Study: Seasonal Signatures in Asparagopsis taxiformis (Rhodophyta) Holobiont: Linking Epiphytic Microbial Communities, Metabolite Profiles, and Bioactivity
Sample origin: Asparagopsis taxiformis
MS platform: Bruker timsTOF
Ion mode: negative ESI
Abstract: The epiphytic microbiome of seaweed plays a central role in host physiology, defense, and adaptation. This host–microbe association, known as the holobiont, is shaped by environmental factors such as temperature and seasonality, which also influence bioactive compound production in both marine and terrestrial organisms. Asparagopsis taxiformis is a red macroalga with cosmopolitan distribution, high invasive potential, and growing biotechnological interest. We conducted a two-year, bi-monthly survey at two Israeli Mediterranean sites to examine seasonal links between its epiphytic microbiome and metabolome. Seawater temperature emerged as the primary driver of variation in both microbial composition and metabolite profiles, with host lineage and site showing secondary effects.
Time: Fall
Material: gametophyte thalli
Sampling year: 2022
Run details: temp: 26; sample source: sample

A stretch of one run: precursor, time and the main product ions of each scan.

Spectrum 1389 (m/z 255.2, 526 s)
m/z|Rel. Int.
255.2|100

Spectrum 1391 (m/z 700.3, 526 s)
m/z|Rel. Int.
126.9|100
312.3|54
641.6|25
642.6|12
313.3|9
496.3|7
217.0|6
305.0|5
456.3|4
476.3|4
540.3|4

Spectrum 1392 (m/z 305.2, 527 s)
m/z|Rel. Int.
219.1|100
305.2|75
289.2|26
145.1|19
128.4|16
290.2|15

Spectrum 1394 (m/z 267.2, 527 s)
m/z|Rel. Int.
267.2|100

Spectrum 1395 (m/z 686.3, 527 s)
m/z|Rel. Int.
126.9|100
313.3|15
117.9|8

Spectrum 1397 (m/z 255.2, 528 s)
m/z|Rel. Int.
255.2|100
154.9|9

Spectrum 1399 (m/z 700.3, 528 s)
m/z|Rel. Int.
126.9|100
312.3|41
641.6|16
516.3|12
642.6|11
313.3|8
305.0|7
476.3|5
497.3|5
265.0|4
477.3|4
496.3|4

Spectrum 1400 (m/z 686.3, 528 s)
m/z|Rel. Int.
126.9|100
641.4|5

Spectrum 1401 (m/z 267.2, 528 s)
m/z|Rel. Int.
267.2|100

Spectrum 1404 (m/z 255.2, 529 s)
m/z|Rel. Int.
255.2|100

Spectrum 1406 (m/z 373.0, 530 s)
m/z|Rel. Int.
373.0|100

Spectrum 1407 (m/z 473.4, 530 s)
m/z|Rel. Int.
473.4|100
457.4|17

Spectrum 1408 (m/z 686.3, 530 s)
m/z|Rel. Int.
126.9|100
641.6|12
312.3|8
172.9|6

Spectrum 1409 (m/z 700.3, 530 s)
m/z|Rel. Int.
126.9|100
312.3|56
641.6|27
313.3|14
642.6|14
476.3|8
496.3|8
265.0|7
516.3|7
107.3|6
436.3|5
477.3|5
516.3|5

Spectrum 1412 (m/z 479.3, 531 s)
m/z|Rel. Int.
479.3|100

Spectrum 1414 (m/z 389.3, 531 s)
m/z|Rel. Int.
126.9|100

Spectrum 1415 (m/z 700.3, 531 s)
m/z|Rel. Int.
126.9|100
312.3|80
641.6|20
516.3|14
313.3|13
642.6|13
456.3|11
476.3|9
496.3|7
314.3|7
285.0|7
497.3|6
560.3|6
477.3|5
541.3|5

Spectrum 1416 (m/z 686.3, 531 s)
m/z|Rel. Int.
126.9|100
242.8|14
312.3|13
642.6|8

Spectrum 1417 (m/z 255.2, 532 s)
m/z|Rel. Int.
255.2|100

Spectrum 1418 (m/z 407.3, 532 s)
m/z|Rel. Int.
389.3|100
407.3|66
390.3|36

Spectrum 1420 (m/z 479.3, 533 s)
m/z|Rel. Int.
479.3|100
479.4|3

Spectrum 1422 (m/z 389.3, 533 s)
m/z|Rel. Int.
329.3|100

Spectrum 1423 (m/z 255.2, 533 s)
m/z|Rel. Int.
255.2|100

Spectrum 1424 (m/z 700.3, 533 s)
m/z|Rel. Int.
312.3|100
126.9|77
641.6|47
313.3|17
516.3|17
496.3|15
456.3|14
476.3|14
642.6|8
497.3|8
226.8|6
517.3|5
265.0|5
477.3|5

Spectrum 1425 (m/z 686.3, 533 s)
m/z|Rel. Int.
126.9|100
312.3|16
641.6|7

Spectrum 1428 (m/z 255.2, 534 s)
m/z|Rel. Int.
255.2|100
237.2|2
255.2|1

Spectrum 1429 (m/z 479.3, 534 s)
m/z|Rel. Int.
479.3|100
126.9|8
389.3|6
432.3|6

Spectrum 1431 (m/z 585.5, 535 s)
m/z|Rel. Int.
255.2|100
256.2|14
126.9|5
257.2|1
424.7|1

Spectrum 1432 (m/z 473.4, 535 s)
m/z|Rel. Int.
473.4|100
387.3|28

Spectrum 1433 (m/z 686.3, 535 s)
m/z|Rel. Int.
126.9|100
641.6|17
312.3|13
456.3|11
536.3|9
313.3|8
265.0|8

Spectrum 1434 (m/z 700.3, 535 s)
m/z|Rel. Int.
312.3|100
126.9|49
516.3|25
476.3|21
641.6|19
496.3|17
313.3|16
642.6|10
517.3|9
305.0|9
540.3|7
456.3|7
477.3|7
255.2|7
497.3|5
426.3|5
560.3|5
306.0|4
457.3|4
226.0|4

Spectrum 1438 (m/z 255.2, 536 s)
m/z|Rel. Int.
255.2|100
237.2|1

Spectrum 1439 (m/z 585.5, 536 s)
m/z|Rel. Int.
255.2|100
256.2|13
126.9|3

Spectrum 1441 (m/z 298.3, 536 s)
m/z|Rel. Int.
221.1|100
239.1|27

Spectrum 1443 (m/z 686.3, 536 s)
m/z|Rel. Int.
126.9|100
312.3|10
641.6|10

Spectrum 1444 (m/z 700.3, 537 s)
m/z|Rel. Int.
126.9|100
312.3|98
641.6|30
496.3|24
476.3|21
313.3|15
456.3|13
642.6|13
305.0|12
265.0|11
516.3|11
497.3|11
477.3|9
255.2|8
285.0|6
641.3|5
200.8|5
517.3|5

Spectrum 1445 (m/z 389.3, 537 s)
m/z|Rel. Int.
329.3|100

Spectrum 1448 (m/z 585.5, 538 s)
m/z|Rel. Int.
255.2|100
256.2|11
126.9|4
257.2|1

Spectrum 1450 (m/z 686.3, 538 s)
m/z|Rel. Int.
126.9|100
312.3|20
516.3|8
641.6|7
642.6|6

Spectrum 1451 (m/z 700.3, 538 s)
m/z|Rel. Int.
312.3|100
126.9|67
641.6|27
476.3|22
313.3|20
516.3|13
456.3|11
477.3|9
642.6|9
496.3|8
541.3|5
457.3|4
497.3|4
305.0|4
225.8|4
437.3|4

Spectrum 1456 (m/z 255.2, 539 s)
m/z|Rel. Int.
255.2|100
237.2|1

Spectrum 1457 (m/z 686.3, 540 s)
m/z|Rel. Int.
126.9|100
312.3|18
641.6|5

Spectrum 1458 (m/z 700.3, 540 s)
m/z|Rel. Int.
312.3|100
126.9|86
641.6|34
476.3|21
496.3|21
313.3|20
305.0|14
642.6|11
477.3|9
497.3|9
265.0|8
456.3|7
516.3|7
456.3|5
457.3|5
540.3|5
436.3|4
314.3|4
498.8|4
225.2|4

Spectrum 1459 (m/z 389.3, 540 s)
m/z|Rel. Int.
126.9|100
329.3|100

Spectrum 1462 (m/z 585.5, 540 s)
m/z|Rel. Int.
255.2|100
256.2|13
126.9|4
257.2|2
448.7|1
278.2|1

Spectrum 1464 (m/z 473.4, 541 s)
m/z|Rel. Int.
473.4|100

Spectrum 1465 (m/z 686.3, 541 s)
m/z|Rel. Int.
126.9|100
313.3|9
312.3|8
641.6|7
172.9|4
641.6|4
476.3|3

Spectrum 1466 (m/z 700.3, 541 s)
m/z|Rel. Int.
126.9|100
312.3|81
641.6|32
313.3|23
496.3|18
476.3|14
516.3|13
642.6|10
305.0|9
456.3|9
477.3|7
265.0|5
540.3|5
497.3|5
436.3|4
517.3|3
248.5|3
580.3|3
405.0|3

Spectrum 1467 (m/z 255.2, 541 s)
m/z|Rel. Int.
255.2|100
237.2|1
238.2|1

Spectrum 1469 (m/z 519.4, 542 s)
m/z|Rel. Int.
473.4|100

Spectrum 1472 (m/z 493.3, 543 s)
m/z|Rel. Int.
493.3|100
363.2|20
126.9|17
